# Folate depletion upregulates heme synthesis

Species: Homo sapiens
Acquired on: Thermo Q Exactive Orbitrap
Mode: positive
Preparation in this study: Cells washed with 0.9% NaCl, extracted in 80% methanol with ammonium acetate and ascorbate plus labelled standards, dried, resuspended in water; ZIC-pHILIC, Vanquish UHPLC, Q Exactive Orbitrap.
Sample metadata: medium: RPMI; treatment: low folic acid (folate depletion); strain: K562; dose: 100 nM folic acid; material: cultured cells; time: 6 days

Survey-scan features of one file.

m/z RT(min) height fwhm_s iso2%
100.039 2.01 5.7e6 9 -
288.108 2.01 4.7e6 11 -
292.103 2.01 3.3e6 11 -
297.072 2.01 2.7e6 11 -
401.119 2.01 2.3e6 13 -
262.092 2.01 2.0e6 32 -
315.071 2.01 1.7e6 13 -
243.050 2.05 3.9e7 11 -
283.056 2.05 1.9e7 11 -
211.024 2.05 1.7e7 11 -
309.127 2.05 1.3e7 11 5
183.029 2.05 7.8e6 11 -
190.071 2.05 5.7e6 9 -
176.056 2.05 4.0e6 9 -
151.003 2.05 3.0e6 11 -
296.098 2.05 2.7e6 9 -
276.071 2.05 2.5e6 11 -
233.066 2.05 2.4e6 11 -
270.061 2.05 2.4e6 17 -
251.076 2.05 2.2e6 11 -
176.092 2.05 2.1e6 13 -
296.134 2.05 2.1e6 11 -
362.108 2.05 2.1e6 13 -
199.060 2.05 1.9e6 11 -
227.066 2.05 1.9e6 11 -
344.098 2.05 1.7e6 13 -
159.029 2.05 1.7e6 11 -
324.129 2.05 1.7e6 11 -
272.077 2.08 1.3e7 9 -
254.066 2.08 1.2e7 9 -
234.097 2.08 7.8e6 11 -
240.050 2.08 6.0e6 11 -
222.040 2.08 4.6e6 9 -
239.103 2.08 3.0e6 13 -
226.180 2.08 2.9e6 9 -
182.045 2.08 2.4e6 11 -
158.045 2.08 2.3e6 17 -
257.113 2.08 2.1e6 21 -
317.134 2.08 1.8e6 11 -
229.035 2.12 2.5e7 11 -
196.061 2.12 4.7e6 13 -
136.003 2.12 2.6e6 11 -
153.018 2.12 1.9e6 11 -
141.018 2.12 1.7e6 11 -
294.082 2.12 1.6e6 11 -
230.066 2.15 4.4e8 11 1
162.076 2.15 6.3e7 11 -
256.082 2.15 2.1e7 9 -
102.055 2.15 1.1e7 11 -
170.045 2.15 1.0e7 21 -
306.118 2.15 9.5e6 13 3
250.092 2.15 9.0e6 11 -
261.061 2.15 8.2e6 13 -
142.050 2.15 6.1e6 11 -
192.087 2.15 5.0e6 13 -
110.024 2.15 3.8e6 11 -
167.045 2.15 3.5e6 11 -
168.029 2.15 3.3e6 11 -
197.092 2.15 3.3e6 11 -
278.087 2.15 2.8e6 19 -
252.048 2.15 2.7e6 11 -
169.097 2.15 2.4e6 13 -
206.103 2.15 2.3e6 13 -
200.056 2.15 2.1e6 41 -
197.008 2.15 2.1e6 9 -
231.064 2.15 1.8e6 9 -
318.118 2.15 1.7e6 15 -
253.082 2.15 1.7e6 13 -
275.124 2.15 1.6e6 13 -
218.066 2.19 4.7e7 9 -
312.071 2.19 1.5e7 11 -
243.098 2.19 1.1e7 9 -
332.098 2.19 8.5e6 9 -
130.050 2.19 7.5e6 9 -
281.134 2.19 6.2e6 9 -
155.045 2.19 5.9e6 11 -
186.040 2.19 4.4e6 11 -
206.066 2.19 4.1e6 9 -
336.129 2.19 3.0e6 11 -
329.087 2.19 2.9e6 9 -
232.045 2.19 2.8e6 9 -
200.092 2.19 2.6e6 11 -
230.057 2.19 2.6e6 9 -
160.061 2.19 2.5e6 11 -
300.071 2.19 1.9e6 26 -
291.071 2.19 1.7e6 11 -
377.156 2.19 1.7e6 11 -
286.092 2.19 1.6e6 19 -
183.077 2.22 4.4e7 9 -
259.045 2.22 8.7e6 9 -
227.019 2.22 6.2e6 9 -
187.072 2.22 5.5e6 11 -
199.108 2.22 4.6e6 24 -
304.103 2.22 3.1e6 11 -
242.102 2.22 2.5e6 9 -
362.072 2.22 2.4e6 6 -
298.092 2.22 2.0e6 21 -
264.108 2.22 2.0e6 15 -
148.097 2.22 1.9e6 9 -
178.071 2.22 1.9e6 21 -
288.071 2.22 1.7e6 28 -
216.087 2.22 1.7e6 32 -
287.087 2.22 1.6e6 11 -
358.077 2.26 3.5e7 9 3
222.097 2.26 3.0e7 9 -
185.056 2.26 3.0e7 11 -
260.076 2.26 1.6e7 11 -
238.092 2.26 1.3e7 11 -
213.087 2.26 5.6e6 15 -
201.040 2.26 4.9e6 11 -
212.056 2.26 4.6e6 30 -
169.061 2.26 4.3e6 15 -
274.092 2.26 4.2e6 17 -
221.066 2.26 3.9e6 13 -
220.082 2.26 3.8e6 28 -
171.040 2.26 3.1e6 9 -
528.181 2.26 3.1e6 9 -
155.082 2.26 2.9e6 17 -
239.149 2.26 2.4e6 9 -
153.030 2.26 2.4e6 9 -
121.003 2.26 2.4e6 9 -
342.119 2.26 2.2e6 11 -
211.072 2.26 2.2e6 34 -
204.087 2.26 2.1e6 19 -
266.123 2.26 2.0e6 15 -
273.108 2.26 1.9e6 21 -
353.117 2.26 1.8e6 6 -
352.087 2.26 1.6e6 9 -
203.055 2.30 5.5e7 13 1
185.092 2.30 2.7e7 13 -
244.082 2.30 1.8e7 11 -
143.034 2.30 1.2e7 15 -
175.060 2.30 5.5e6 11 -
276.071 2.30 2.0e6 17 -
258.097 2.30 1.7e6 26 -
305.050 2.33 2.1e7 15 3
350.108 2.33 1.5e7 15 3
287.040 2.33 8.0e6 15 -
214.071 2.33 5.6e6 26 -
327.032 2.33 3.9e6 15 -
331.114 2.33 2.2e6 17 -
171.029 2.37 2.6e7 15 -
195.123 2.37 5.4e6 13 -
111.008 2.37 3.3e6 15 -
236.077 2.37 1.9e6 19 -
215.067 2.40 5.5e6 15 -
248.113 2.40 2.6e6 15 -
141.066 2.44 4.0e7 13 -
109.040 2.44 2.0e7 11 -
242.066 2.44 1.7e7 24 -
226.071 2.44 8.9e6 15 -
139.087 2.44 7.0e6 11 -
283.093 2.44 5.0e6 19 -
181.061 2.44 4.6e6 13 -
157.097 2.44 3.1e6 13 -
208.061 2.44 2.4e6 15 -
184.061 2.44 2.1e6 60 -
225.040 2.44 1.7e6 24 -
199.072 2.47 6.4e7 13 1
198.076 2.47 4.1e6 19 -
167.082 2.47 2.6e6 13 -
204.051 2.47 2.5e6 15 -
320.098 2.47 2.2e6 19 -
172.061 2.47 2.1e6 28 -
127.087 2.51 1.5e7 13 -
272.077 2.51 1.5e7 17 -
104.071 2.51 1.2e7 13 -
246.097 2.55 8.4e6 17 -
112.039 2.58 3.3e6 11 -
114.055 2.58 2.7e6 13 -
144.066 2.58 2.2e6 15 -
252.108 2.58 2.2e6 39 -
322.113 2.58 1.8e6 17 -
125.071 2.62 1.3e7 15 -
229.118 2.62 1.2e7 17 -
215.103 2.62 6.6e6 19 -
277.055 2.62 5.6e6 13 -
259.045 2.62 5.2e6 15 -
227.019 2.62 3.4e6 13 -
107.061 2.62 2.8e6 13 -
332.331 2.62 2.7e6 51 -
248.077 2.62 2.5e6 19 -
331.066 2.62 2.4e6 13 -
376.124 2.62 2.3e6 15 -
249.061 2.62 2.2e6 13 -
231.044 2.62 2.2e6 19 -
348.093 2.62 2.1e6 19 -
127.050 2.65 2.7e8 11 -
95.024 2.65 6.3e7 11 -
113.035 2.65 1.4e7 13 -
228.087 2.65 5.9e6 21 -
128.047 2.65 1.9e6 13 -
229.034 2.69 8.8e7 15 1
247.045 2.69 4.2e7 15 2
224.077 2.69 1.9e7 19 -
207.050 2.69 1.8e7 19 2
189.040 2.69 1.7e7 19 -
161.045 2.69 1.6e7 19 -
269.027 2.69 1.2e7 15 -
194.082 2.69 7.4e6 24 -
